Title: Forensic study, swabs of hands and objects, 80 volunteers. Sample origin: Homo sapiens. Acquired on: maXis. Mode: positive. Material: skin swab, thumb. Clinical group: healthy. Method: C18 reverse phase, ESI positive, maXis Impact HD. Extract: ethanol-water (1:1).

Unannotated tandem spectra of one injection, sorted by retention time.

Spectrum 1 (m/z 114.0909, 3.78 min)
moz 96.0842 | int 12
moz 114.0905 | int 100

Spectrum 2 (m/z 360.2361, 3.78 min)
moz 121.0950 | int 51
moz 125.0957 | int 100
moz 128.1183 | int 62
moz 131.0297 | int 66
moz 133.1033 | int 68
moz 135.0883 | int 66
moz 135.1114 | int 54
moz 151.0778 | int 52
moz 165.1037 | int 61
moz 170.9945 | int 52
moz 177.1075 | int 57
moz 183.0952 | int 53
moz 184.1389 | int 54
moz 186.1215 | int 57
moz 197.1144 | int 52
moz 199.1170 | int 60
moz 202.0450 | int 52
moz 229.1327 | int 53
moz 230.1386 | int 60
moz 231.1471 | int 53
moz 233.0988 | int 65
moz 239.0627 | int 52
moz 257.1104 | int 56
moz 261.0620 | int 58
moz 262.1294 | int 51
moz 268.9937 | int 55
moz 281.1556 | int 53
moz 295.9857 | int 66
moz 317.6581 | int 88
moz 323.1736 | int 56
moz 324.2063 | int 70
moz 339.1437 | int 60
moz 342.2442 | int 58
moz 343.1995 | int 52
moz 349.1558 | int 76
moz 358.0900 | int 63

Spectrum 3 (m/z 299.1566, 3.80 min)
moz 81.0707 | int 35
moz 93.0473 | int 35
moz 98.9837 | int 30
moz 101.0948 | int 34
moz 109.0654 | int 34
moz 115.0730 | int 34
moz 116.0667 | int 29
moz 121.0381 | int 37
moz 127.0778 | int 38
moz 133.1039 | int 40
moz 138.0548 | int 32
moz 143.0121 | int 43
moz 143.0699 | int 32
moz 145.8461 | int 39
moz 165.0909 | int 42
moz 169.0969 | int 31
moz 181.0176 | int 38
moz 199.0075 | int 40
moz 199.0710 | int 100
moz 201.1304 | int 46
moz 202.0222 | int 30
moz 215.0448 | int 40
moz 223.1242 | int 36
moz 224.0932 | int 35
moz 231.0322 | int 41
moz 231.1440 | int 45
moz 238.1720 | int 30
moz 243.1617 | int 40
moz 251.1967 | int 30
moz 257.2441 | int 31
moz 259.0679 | int 31
moz 280.1696 | int 32
moz 282.2064 | int 37
moz 286.0767 | int 35
moz 286.1170 | int 46
moz 297.1620 | int 43

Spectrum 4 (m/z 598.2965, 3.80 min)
moz 125.1001 | int 10
moz 139.0393 | int 12
moz 159.1102 | int 10
moz 167.0660 | int 9
moz 177.1180 | int 12
moz 183.9635 | int 10
moz 184.0706 | int 100
moz 184.1223 | int 10
moz 185.0759 | int 10
moz 208.0595 | int 9
moz 211.0812 | int 9
moz 213.0874 | int 11
moz 236.1454 | int 9
moz 238.0739 | int 9
moz 240.1395 | int 9
moz 267.1709 | int 10
moz 281.1755 | int 9
moz 283.0921 | int 9
moz 307.0796 | int 9
moz 321.0969 | int 9
moz 334.0668 | int 9
moz 339.1216 | int 17
moz 343.1309 | int 9
moz 392.1234 | int 9
moz 417.1483 | int 11
moz 423.2406 | int 9
moz 439.2655 | int 9
moz 460.1353 | int 9
moz 482.2399 | int 10
moz 491.3010 | int 12
moz 495.1773 | int 13
moz 505.6987 | int 12
moz 566.3052 | int 11
moz 596.3175 | int 9
moz 596.3710 | int 17
moz 598.2934 | int 54

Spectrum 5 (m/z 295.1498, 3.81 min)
moz 81.0689 | int 35
moz 95.0871 | int 35
moz 103.0776 | int 38
moz 105.0303 | int 46
moz 105.0996 | int 52
moz 110.0704 | int 36
moz 115.0708 | int 45
moz 121.0994 | int 43
moz 128.9807 | int 36
moz 133.0649 | int 40
moz 133.0993 | int 42
moz 144.0869 | int 43
moz 151.0826 | int 45
moz 157.1034 | int 45
moz 161.1178 | int 39
moz 166.0936 | int 43
moz 167.0674 | int 39
moz 177.0889 | int 41
moz 180.0641 | int 44
moz 181.0925 | int 48
moz 183.0802 | int 44
moz 193.1537 | int 35
moz 201.1614 | int 35
moz 202.1100 | int 38
moz 210.1176 | int 39
moz 222.0920 | int 38
moz 234.0545 | int 45
moz 247.1582 | int 47
moz 249.1172 | int 45
moz 255.1505 | int 47
moz 259.1633 | int 45
moz 274.9140 | int 51
moz 277.1830 | int 36
moz 284.1969 | int 39
moz 285.1427 | int 57
moz 295.1506 | int 100

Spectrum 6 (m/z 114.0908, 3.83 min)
moz 97.0648 | int 12
moz 114.0895 | int 100

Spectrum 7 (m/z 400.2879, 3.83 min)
moz 89.0547 | int 32
moz 103.0796 | int 58
moz 111.0884 | int 28
moz 123.0819 | int 32
moz 127.0822 | int 29
moz 133.0758 | int 29
moz 134.0896 | int 28
moz 137.0592 | int 38
moz 141.0842 | int 34
moz 157.0884 | int 32
moz 161.0950 | int 33
moz 176.1167 | int 34
moz 193.1150 | int 33
moz 194.1274 | int 28
moz 213.1715 | int 35
moz 220.1588 | int 32
moz 222.1098 | int 32
moz 237.1392 | int 33
moz 238.0217 | int 32
moz 238.1106 | int 30
moz 239.0884 | int 33
moz 245.1341 | int 28
moz 267.2131 | int 35
moz 273.0713 | int 33
moz 280.1530 | int 33
moz 294.0973 | int 32
moz 346.2108 | int 34
moz 351.1271 | int 32
moz 360.6636 | int 29
moz 363.1368 | int 29
moz 367.2035 | int 36
moz 382.2002 | int 30
moz 383.1685 | int 32
moz 383.2656 | int 52
moz 397.9590 | int 31
moz 400.2932 | int 100

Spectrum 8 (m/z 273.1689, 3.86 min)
moz 76.0361 | int 38
moz 87.0515 | int 56
moz 89.0623 | int 59
moz 93.0743 | int 50
moz 98.9799 | int 64
moz 107.0714 | int 100
moz 115.0475 | int 51
moz 118.0498 | int 50
moz 128.1423 | int 48
moz 129.0553 | int 38
moz 135.1145 | int 55
moz 136.0860 | int 53
moz 136.1138 | int 54
moz 143.0011 | int 41
moz 144.0943 | int 59
moz 147.1205 | int 59
moz 158.9978 | int 38
moz 169.1746 | int 41
moz 171.0985 | int 61
moz 172.1167 | int 53
moz 173.0517 | int 41
moz 181.1061 | int 42
moz 195.1260 | int 57
moz 202.0620 | int 50
moz 209.1594 | int 35
moz 217.0846 | int 44
moz 221.1837 | int 41
moz 224.0637 | int 49
moz 242.1215 | int 60
moz 245.1032 | int 40
moz 247.0866 | int 87
moz 253.1542 | int 56
moz 255.0682 | int 34
moz 255.2015 | int 65
moz 256.1937 | int 68
moz 257.1296 | int 42

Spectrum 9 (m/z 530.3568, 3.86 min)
moz 89.0628 | int 17
moz 103.0761 | int 15
moz 120.0822 | int 16
moz 124.0753 | int 17
moz 139.0378 | int 17
moz 155.0926 | int 15
moz 162.0605 | int 15
moz 167.0702 | int 16
moz 177.1129 | int 15
moz 178.1196 | int 16
moz 183.1288 | int 17
moz 201.0094 | int 15
moz 203.0749 | int 15
moz 217.1578 | int 19
moz 221.1453 | int 16
moz 236.1396 | int 17
moz 240.1459 | int 15
moz 285.0591 | int 16
moz 301.1140 | int 15
moz 309.0862 | int 18
moz 325.1673 | int 16
moz 331.1233 | int 19
moz 335.1325 | int 19
moz 374.1813 | int 17
moz 375.1064 | int 15
moz 405.2657 | int 15
moz 428.2533 | int 15
moz 465.2627 | int 17
moz 477.2159 | int 15
moz 488.2395 | int 23
moz 488.2747 | int 15
moz 493.3128 | int 17
moz 500.0023 | int 18
moz 513.3078 | int 19
moz 519.0270 | int 21
moz 530.3547 | int 100

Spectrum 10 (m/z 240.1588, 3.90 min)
moz 76.0395 | int 60
moz 85.0672 | int 54
moz 94.0741 | int 69
moz 97.0257 | int 87
moz 97.1001 | int 85
moz 99.0451 | int 75
moz 121.0644 | int 54
moz 122.1209 | int 78
moz 123.1181 | int 100
moz 124.0839 | int 72
moz 124.1237 | int 62
moz 129.0236 | int 60
moz 129.0914 | int 67
moz 140.1419 | int 89
moz 149.1075 | int 82
moz 153.0904 | int 69
moz 163.1275 | int 78
moz 165.0424 | int 55
moz 165.0756 | int 81
moz 165.1252 | int 62
moz 168.0568 | int 100
moz 183.0964 | int 69
moz 185.1113 | int 65
moz 192.0916 | int 90
moz 194.0832 | int 87
moz 194.1497 | int 74
moz 202.0930 | int 56
moz 208.0911 | int 80
moz 219.0718 | int 75
moz 221.0683 | int 59
moz 223.0916 | int 81
moz 223.1243 | int 65
moz 226.0945 | int 82
moz 229.0785 | int 57
moz 230.0815 | int 95
moz 240.1552 | int 79

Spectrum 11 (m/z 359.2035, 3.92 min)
moz 76.0377 | int 8
moz 97.0628 | int 8
moz 101.0652 | int 9
moz 123.1158 | int 7
moz 125.0555 | int 9
moz 132.0623 | int 8
moz 137.0568 | int 12
moz 151.0678 | int 7
moz 153.0921 | int 8
moz 154.8391 | int 9
moz 156.0768 | int 10
moz 159.0673 | int 8
moz 175.1050 | int 7
moz 187.0689 | int 7
moz 189.1246 | int 8
moz 191.0761 | int 8
moz 196.1099 | int 9
moz 198.0830 | int 8
moz 219.1569 | int 7
moz 235.1657 | int 7
moz 241.2064 | int 7
moz 252.1521 | int 7
moz 257.2280 | int 7
moz 258.0640 | int 8
moz 279.1522 | int 8
moz 300.1587 | int 7
moz 306.0908 | int 8
moz 316.2775 | int 10
moz 318.1717 | int 8
moz 327.1485 | int 10
moz 327.1952 | int 8
moz 342.1887 | int 7
moz 343.2279 | int 12
moz 344.9632 | int 8
moz 357.0896 | int 8
moz 359.2010 | int 100

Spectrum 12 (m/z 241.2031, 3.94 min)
moz 79.0519 | int 26
moz 84.0818 | int 20
moz 97.0961 | int 16
moz 122.1055 | int 18
moz 123.1171 | int 19
moz 125.0556 | int 23
moz 125.1134 | int 10
moz 137.0941 | int 18
moz 140.1373 | int 20
moz 145.1052 | int 21
moz 156.1355 | int 20
moz 158.1465 | int 21
moz 161.0925 | int 18
moz 162.1615 | int 21
moz 165.0959 | int 18
moz 168.0102 | int 11
moz 175.1050 | int 20
moz 176.0718 | int 21
moz 177.0702 | int 23
moz 179.1449 | int 14
moz 181.1138 | int 17
moz 185.1192 | int 14
moz 199.0579 | int 19
moz 208.1081 | int 15
moz 210.1204 | int 22
moz 212.1365 | int 21
moz 215.9376 | int 14
moz 216.8792 | int 24
moz 217.0374 | int 18
moz 221.0828 | int 27
moz 223.1894 | int 18
moz 229.1264 | int 27
moz 233.1641 | int 20
moz 236.0903 | int 10
moz 241.2011 | int 100

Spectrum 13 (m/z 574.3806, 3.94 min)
moz 91.0732 | int 20
moz 103.0724 | int 43
moz 123.0761 | int 18
moz 125.0978 | int 19
moz 129.0937 | int 21
moz 133.0809 | int 18
moz 147.1006 | int 29
moz 163.2112 | int 22
moz 165.0908 | int 22
moz 175.1471 | int 19
moz 182.1158 | int 21
moz 185.1157 | int 21
moz 200.1222 | int 20
moz 209.1332 | int 22
moz 218.0988 | int 24
moz 231.0955 | int 20
moz 241.1117 | int 18
moz 243.0996 | int 19
moz 247.1331 | int 23
moz 249.1403 | int 19
moz 261.1838 | int 22
moz 269.0750 | int 19
moz 282.1061 | int 22
moz 323.1411 | int 22
moz 327.1728 | int 23
moz 339.1017 | int 21
moz 365.1472 | int 22
moz 374.2400 | int 19
moz 395.1759 | int 21
moz 404.1293 | int 22
moz 435.2664 | int 22
moz 526.2930 | int 19
moz 558.2491 | int 23
moz 563.1729 | int 19
moz 571.3222 | int 20
moz 574.3810 | int 100

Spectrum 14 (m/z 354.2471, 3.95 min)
moz 97.0687 | int 52
moz 103.0756 | int 64
moz 121.0271 | int 66
moz 123.1180 | int 56
moz 141.1172 | int 56
moz 142.1226 | int 70
moz 146.0814 | int 62
moz 147.1043 | int 92
moz 159.0703 | int 51
moz 161.1303 | int 59
moz 164.0987 | int 50
moz 173.1142 | int 61
moz 181.1272 | int 52
moz 198.0970 | int 64
moz 204.1155 | int 52
moz 207.1400 | int 99
moz 212.1423 | int 54
moz 226.1183 | int 60
moz 235.0926 | int 64
moz 237.0657 | int 51
moz 238.9763 | int 83
moz 259.1562 | int 69
moz 268.1823 | int 51
moz 291.1659 | int 59
moz 294.1006 | int 52
moz 297.1562 | int 57
moz 298.1989 | int 58
moz 311.0915 | int 52
moz 317.2151 | int 53
moz 336.2480 | int 53
moz 337.1694 | int 51
moz 339.1983 | int 53
moz 340.0226 | int 51
moz 346.6749 | int 60
moz 352.2173 | int 76
moz 354.2419 | int 100

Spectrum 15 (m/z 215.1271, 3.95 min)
moz 95.0832 | int 94
moz 97.0647 | int 86
moz 107.0835 | int 74
moz 109.0923 | int 89
moz 111.0395 | int 83
moz 125.0986 | int 95
moz 140.0613 | int 79
moz 150.0142 | int 24
moz 155.0643 | int 35
moz 157.0845 | int 89
moz 161.1337 | int 70
moz 169.8835 | int 26
moz 193.0901 | int 26
moz 195.0813 | int 65
moz 197.1329 | int 76
moz 199.1701 | int 62
moz 203.0632 | int 97
moz 205.1336 | int 82
moz 215.1252 | int 100

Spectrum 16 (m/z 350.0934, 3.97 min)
moz 91.0563 | int 17
moz 95.0853 | int 15
moz 127.0375 | int 20
moz 150.0874 | int 18
moz 151.1267 | int 19
moz 153.0903 | int 18
moz 165.1325 | int 17
moz 174.1018 | int 17
moz 175.0079 | int 15
moz 175.0421 | int 23
moz 181.0713 | int 20
moz 183.0668 | int 21
moz 183.1030 | int 24
moz 201.0710 | int 29
moz 218.0551 | int 19
moz 218.9954 | int 15
moz 219.1278 | int 21
moz 231.1321 | int 16
moz 233.1553 | int 19
moz 237.1043 | int 31
moz 245.1063 | int 16
moz 246.1469 | int 17
moz 268.1696 | int 15
moz 288.1282 | int 16
moz 291.0663 | int 20
moz 291.1357 | int 19
moz 295.1621 | int 17
moz 298.0585 | int 17
moz 309.0665 | int 47
moz 310.0731 | int 21
moz 317.0491 | int 19
moz 318.1438 | int 19
moz 327.0782 | int 100
moz 329.0934 | int 18
moz 333.1956 | int 17
moz 346.0826 | int 17

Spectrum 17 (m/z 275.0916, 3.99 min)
moz 89.0548 | int 19
moz 97.0844 | int 25
moz 101.0652 | int 17
moz 105.0710 | int 23
moz 107.0713 | int 19
moz 111.0759 | int 21
moz 113.0941 | int 23
moz 119.9928 | int 26
moz 123.0762 | int 20
moz 126.0602 | int 16
moz 138.0992 | int 21
moz 148.9892 | int 100
moz 153.0240 | int 16
moz 157.0984 | int 19
moz 167.0866 | int 20
moz 170.0936 | int 17
moz 173.0798 | int 22
moz 181.1594 | int 14
moz 182.1454 | int 16
moz 189.0482 | int 15
moz 197.1107 | int 19
moz 203.0775 | int 17
moz 215.1323 | int 19
moz 217.1059 | int 44
moz 226.1274 | int 16
moz 231.1833 | int 22
moz 232.1243 | int 20
moz 239.1609 | int 18
moz 255.1029 | int 22
moz 256.1917 | int 28
moz 257.1134 | int 17
moz 257.1963 | int 19
moz 258.1504 | int 16
moz 265.1602 | int 15
moz 271.1072 | int 15
moz 275.0957 | int 15

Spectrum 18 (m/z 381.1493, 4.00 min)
moz 83.0515 | int 24
moz 99.0428 | int 23
moz 99.0788 | int 22
moz 107.0795 | int 20
moz 109.1036 | int 23
moz 115.0730 | int 20
moz 127.0733 | int 20
moz 127.1124 | int 56
moz 140.0637 | int 20
moz 145.0861 | int 20
moz 147.1237 | int 22
moz 156.0934 | int 21
moz 163.0742 | int 20
moz 163.1173 | int 28
moz 173.0986 | int 22
moz 179.0705 | int 21
moz 185.1437 | int 23
moz 186.0943 | int 21
moz 199.0356 | int 21
moz 209.1534 | int 24
moz 221.1007 | int 24
moz 229.1536 | int 23
moz 254.1512 | int 28
moz 261.1309 | int 59
moz 263.1377 | int 19
moz 277.1467 | int 24
moz 285.1830 | int 23
moz 299.1713 | int 20
moz 303.2285 | int 21
moz 356.8833 | int 20
moz 364.6537 | int 20
moz 367.1025 | int 21
moz 379.1939 | int 35
moz 379.2354 | int 35
moz 379.3066 | int 20
moz 381.1519 | int 100

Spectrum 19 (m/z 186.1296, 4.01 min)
moz 83.0831 | int 9
moz 97.0608 | int 6
moz 97.9107 | int 8
moz 99.0786 | int 10
moz 111.0800 | int 12
moz 114.9727 | int 9
moz 127.0906 | int 18
moz 127.1113 | int 10
moz 130.0937 | int 9
moz 133.0946 | int 6
moz 139.0710 | int 18
moz 143.9962 | int 8
moz 145.1028 | int 20
moz 151.1142 | int 12
moz 154.0510 | int 11
moz 154.0880 | int 7
moz 157.0964 | int 11
moz 157.1157 | int 10
moz 161.9969 | int 14
moz 163.1134 | int 100
moz 164.1128 | int 9
moz 167.1044 | int 10
moz 169.1148 | int 8
moz 180.0132 | int 8
moz 181.1281 | int 29
moz 182.1237 | int 7
moz 186.1280 | int 37

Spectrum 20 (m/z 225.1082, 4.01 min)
moz 98.0740 | int 9
moz 111.1135 | int 13
moz 121.0971 | int 12
moz 124.8600 | int 4
moz 144.1059 | int 8
moz 149.1001 | int 11
moz 151.1093 | int 3
moz 152.0639 | int 14
moz 154.0485 | int 4
moz 156.9712 | int 12
moz 163.0233 | int 15
moz 163.1121 | int 10
moz 167.1044 | int 9
moz 169.0243 | int 14
moz 180.1093 | int 9
moz 183.0666 | int 12
moz 185.0867 | int 7
moz 189.0535 | int 13
moz 191.1008 | int 10
moz 192.0665 | int 5
moz 196.0737 | int 10
moz 197.1496 | int 12
moz 199.0269 | int 4
moz 202.0871 | int 12
moz 204.0771 | int 15
moz 207.1313 | int 9
moz 225.1062 | int 100

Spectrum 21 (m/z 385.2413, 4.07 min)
moz 82.1086 | int 48
moz 85.0416 | int 31
moz 89.0615 | int 100
moz 97.1001 | int 38
moz 103.0754 | int 31
moz 104.0750 | int 34
moz 116.0689 | int 37
moz 125.1002 | int 35
moz 133.0867 | int 81
moz 139.1122 | int 38
moz 147.0986 | int 57
moz 165.1242 | int 32
moz 175.1079 | int 32
moz 178.1089 | int 42
moz 185.1383 | int 34
moz 187.1290 | int 34
moz 193.1373 | int 33
moz 209.1018 | int 33
moz 211.0903 | int 33
moz 226.1514 | int 35
moz 232.0608 | int 38
moz 245.0689 | int 33
moz 245.1738 | int 35
moz 249.1688 | int 36
moz 257.1263 | int 45
moz 266.2393 | int 33
moz 291.0916 | int 35
moz 293.1818 | int 42
moz 335.2234 | int 35
moz 351.2150 | int 52
moz 352.1002 | int 37
moz 364.1075 | int 40
moz 368.2554 | int 40
moz 383.1842 | int 62
moz 383.1941 | int 44
moz 383.2054 | int 56

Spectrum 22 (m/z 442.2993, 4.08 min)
moz 103.0749 | int 19
moz 103.0999 | int 6
moz 117.0951 | int 6
moz 124.0818 | int 6
moz 125.0602 | int 6
moz 140.0544 | int 6
moz 147.0708 | int 6
moz 147.1010 | int 26
moz 155.1017 | int 6
moz 168.1059 | int 6
moz 173.0360 | int 6
moz 178.0480 | int 6
moz 191.1299 | int 12
moz 193.1429 | int 6
moz 201.0122 | int 6
moz 201.1137 | int 7
moz 208.1400 | int 6
moz 210.1207 | int 6
moz 217.1480 | int 6
moz 235.1626 | int 6
moz 247.1085 | int 6
moz 281.1391 | int 5
moz 289.2090 | int 6
moz 298.1513 | int 6
moz 327.1922 | int 8
moz 341.2191 | int 8
moz 378.2276 | int 6
moz 384.1814 | int 6
moz 402.2300 | int 6
moz 403.0797 | int 6
moz 409.2252 | int 7
moz 425.0670 | int 6
moz 427.2748 | int 6
moz 435.2256 | int 7
moz 440.3050 | int 11
moz 442.2979 | int 100

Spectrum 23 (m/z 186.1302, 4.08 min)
moz 84.9591 | int 13
moz 89.0417 | int 22
moz 89.0980 | int 5
moz 97.1060 | int 22
moz 99.0629 | int 13
moz 99.9652 | int 14
moz 100.0746 | int 14
moz 101.0434 | int 16
moz 112.0060 | int 7
moz 127.0443 | int 18
moz 127.0926 | int 37
moz 128.0973 | int 9
moz 144.9881 | int 14
moz 145.1022 | int 10
moz 145.1246 | int 13
moz 146.1074 | int 19
moz 146.1321 | int 16
moz 154.0217 | int 18
moz 161.1003 | int 16
moz 162.9957 | int 17
moz 163.1150 | int 100
moz 163.9386 | int 17
moz 164.1194 | int 14
moz 165.1089 | int 13
moz 165.1651 | int 10
moz 167.1055 | int 10
moz 173.0543 | int 12
moz 181.1233 | int 57
moz 186.1286 | int 80

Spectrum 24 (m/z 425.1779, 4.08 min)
moz 101.0573 | int 9
moz 105.0854 | int 11
moz 119.0823 | int 9
moz 123.0410 | int 12
moz 127.1071 | int 9
moz 149.1246 | int 10
moz 175.0790 | int 10
moz 202.0988 | int 9
moz 221.1187 | int 11
moz 222.1219 | int 10
moz 228.1469 | int 9
moz 254.1356 | int 10
moz 257.1264 | int 9
moz 259.1674 | int 10
moz 265.0989 | int 10
moz 269.1961 | int 10
moz 270.1036 | int 9
moz 280.1334 | int 9
moz 286.0971 | int 10
moz 297.1944 | int 9
moz 305.1549 | int 100
moz 306.1552 | int 17
moz 335.2199 | int 10
moz 337.0970 | int 11
moz 354.1886 | int 10
moz 356.1067 | int 11
moz 360.2602 | int 11
moz 369.3153 | int 10
moz 377.2115 | int 9
moz 381.0745 | int 9
moz 397.2540 | int 10
moz 416.9218 | int 9
moz 419.2101 | int 10
moz 423.2040 | int 13
moz 423.2243 | int 15
moz 425.1732 | int 61

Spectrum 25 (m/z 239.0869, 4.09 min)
moz 84.0783 | int 22
moz 85.0416 | int 22
moz 87.0441 | int 24
moz 93.0628 | int 21
moz 95.0989 | int 18
moz 105.0316 | int 59
moz 106.0372 | int 22
moz 109.0738 | int 28
moz 112.0776 | int 16
moz 121.1039 | int 21
moz 123.0851 | int 28
moz 135.1184 | int 26
moz 139.0728 | int 28
moz 151.0681 | int 29
moz 153.1201 | int 18
moz 157.0213 | int 20
moz 160.0323 | int 16
moz 163.0747 | int 80
moz 163.1048 | int 21
moz 163.9590 | int 19
moz 164.0742 | int 21
moz 164.0867 | int 16
moz 165.1268 | int 23
moz 165.1651 | int 19
moz 168.0981 | int 17
moz 177.0864 | int 25
moz 186.0809 | int 24
moz 195.1316 | int 25
moz 206.1088 | int 25
moz 214.9313 | int 14
moz 221.0803 | int 22
moz 221.1128 | int 21
moz 222.1130 | int 20
moz 226.1007 | int 27
moz 227.1092 | int 24
moz 239.0878 | int 100

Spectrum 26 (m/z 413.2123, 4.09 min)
moz 109.1008 | int 7
moz 121.1005 | int 7
moz 133.0674 | int 8
moz 135.0847 | int 8
moz 139.1129 | int 7
moz 149.0907 | int 10
moz 151.1125 | int 7
moz 153.0783 | int 7
moz 165.0885 | int 8
moz 167.1022 | int 7
moz 167.1253 | int 8
moz 168.9472 | int 7
moz 169.0712 | int 8
moz 178.0904 | int 8
moz 185.8993 | int 7
moz 186.0755 | int 7
moz 227.1224 | int 7
moz 249.2034 | int 7
moz 265.0698 | int 8
moz 272.1526 | int 8
moz 285.1497 | int 7
moz 299.1760 | int 8
moz 312.6613 | int 8
moz 357.2593 | int 10
moz 358.2294 | int 7
moz 360.4036 | int 7
moz 363.8195 | int 7
moz 364.2063 | int 7
moz 367.2438 | int 9
moz 371.6761 | int 7
moz 380.2600 | int 7
moz 394.2603 | int 9
moz 397.2223 | int 9
moz 411.1991 | int 8
moz 411.2445 | int 7
moz 413.2109 | int 100

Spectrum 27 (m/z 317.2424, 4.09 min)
moz 102.1112 | int 28
moz 105.0365 | int 44
moz 109.1050 | int 31
moz 123.0410 | int 43
moz 125.0602 | int 31
moz 136.0721 | int 27
moz 139.1080 | int 27
moz 147.0780 | int 38
moz 149.0637 | int 56
moz 151.0388 | int 31
moz 154.0562 | int 37
moz 161.1255 | int 36
moz 165.0553 | int 31
moz 173.1014 | int 35
moz 175.0974 | int 28
moz 187.1046 | int 31
moz 191.1396 | int 27
moz 192.1165 | int 41
moz 197.1388 | int 27
moz 198.1851 | int 100
moz 199.0862 | int 30
moz 211.0179 | int 28
moz 212.1977 | int 28
moz 212.2223 | int 28
moz 223.0650 | int 41
moz 224.1828 | int 50
moz 226.0828 | int 35
moz 234.1156 | int 35
moz 243.0566 | int 35
moz 266.0708 | int 28
moz 266.1909 | int 28
moz 276.0790 | int 47
moz 292.0694 | int 42
moz 299.2198 | int 31
moz 299.2438 | int 35
moz 301.1209 | int 43

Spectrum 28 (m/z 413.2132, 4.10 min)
moz 95.0872 | int 23
moz 138.1296 | int 17
moz 161.1280 | int 17
moz 169.0169 | int 16
moz 171.1063 | int 18
moz 173.1248 | int 25
moz 174.0677 | int 19
moz 175.0684 | int 20
moz 178.0957 | int 16
moz 191.0709 | int 18
moz 193.0820 | int 16
moz 199.1040 | int 18
moz 209.1247 | int 17
moz 219.0719 | int 18
moz 221.1393 | int 18
moz 222.0863 | int 21
moz 223.0881 | int 18
moz 225.0974 | int 16
moz 226.1395 | int 16
moz 232.1396 | int 16
moz 273.1931 | int 16
moz 299.1406 | int 18
moz 318.1615 | int 17
moz 323.1343 | int 17
moz 338.1232 | int 17
moz 340.2576 | int 17
moz 354.0725 | int 15
moz 375.2372 | int 16
moz 377.2373 | int 16
moz 381.1132 | int 16
moz 394.2168 | int 21
moz 396.2573 | int 18
moz 407.8348 | int 17
moz 411.1960 | int 18
moz 411.2371 | int 29
moz 413.2139 | int 100

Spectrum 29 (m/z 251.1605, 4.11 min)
moz 105.0691 | int 50
moz 123.0757 | int 37
moz 131.0866 | int 25
moz 133.9700 | int 31
moz 135.0860 | int 33
moz 138.0619 | int 31
moz 139.0024 | int 20
moz 141.0891 | int 28
moz 147.0515 | int 37
moz 147.0707 | int 22
moz 149.0275 | int 29
moz 149.1028 | int 38
moz 157.0960 | int 28
moz 169.0634 | int 37
moz 169.1099 | int 31
moz 171.0985 | int 37
moz 175.1079 | int 20
moz 175.1368 | int 26
moz 177.1075 | int 28
moz 185.0735 | int 25
moz 195.1121 | int 24
moz 195.1343 | int 30
moz 199.0609 | int 16
moz 203.0635 | int 21
moz 207.1317 | int 33
moz 207.9020 | int 26
moz 221.1009 | int 15
moz 228.1528 | int 40
moz 230.1027 | int 39
moz 232.0941 | int 26
moz 233.1476 | int 41
moz 233.1887 | int 17
moz 234.1398 | int 36
moz 249.0465 | int 30
moz 251.1606 | int 100

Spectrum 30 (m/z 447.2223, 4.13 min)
moz 89.0621 | int 10
moz 120.9552 | int 10
moz 121.0298 | int 12
moz 122.0310 | int 10
moz 123.0300 | int 10
moz 133.0852 | int 26
moz 137.1316 | int 10
moz 149.0276 | int 14
moz 149.1029 | int 12
moz 152.0765 | int 10
moz 156.0762 | int 10
moz 157.0911 | int 13
moz 165.0537 | int 100
moz 166.0543 | int 19
moz 167.0710 | int 11
moz 177.1178 | int 22
moz 193.1265 | int 11
moz 194.0779 | int 10
moz 195.0817 | int 14
moz 202.1073 | int 12
moz 202.9957 | int 10
moz 211.1508 | int 10
moz 212.0964 | int 10
moz 212.1383 | int 10
moz 227.1242 | int 10
moz 232.1791 | int 11
moz 233.1160 | int 13
moz 274.1042 | int 11
moz 334.1726 | int 12
moz 362.1456 | int 14
moz 368.3610 | int 12
moz 406.1348 | int 10
moz 431.2692 | int 13
moz 445.2237 | int 14
moz 445.2592 | int 25
moz 447.2246 | int 33
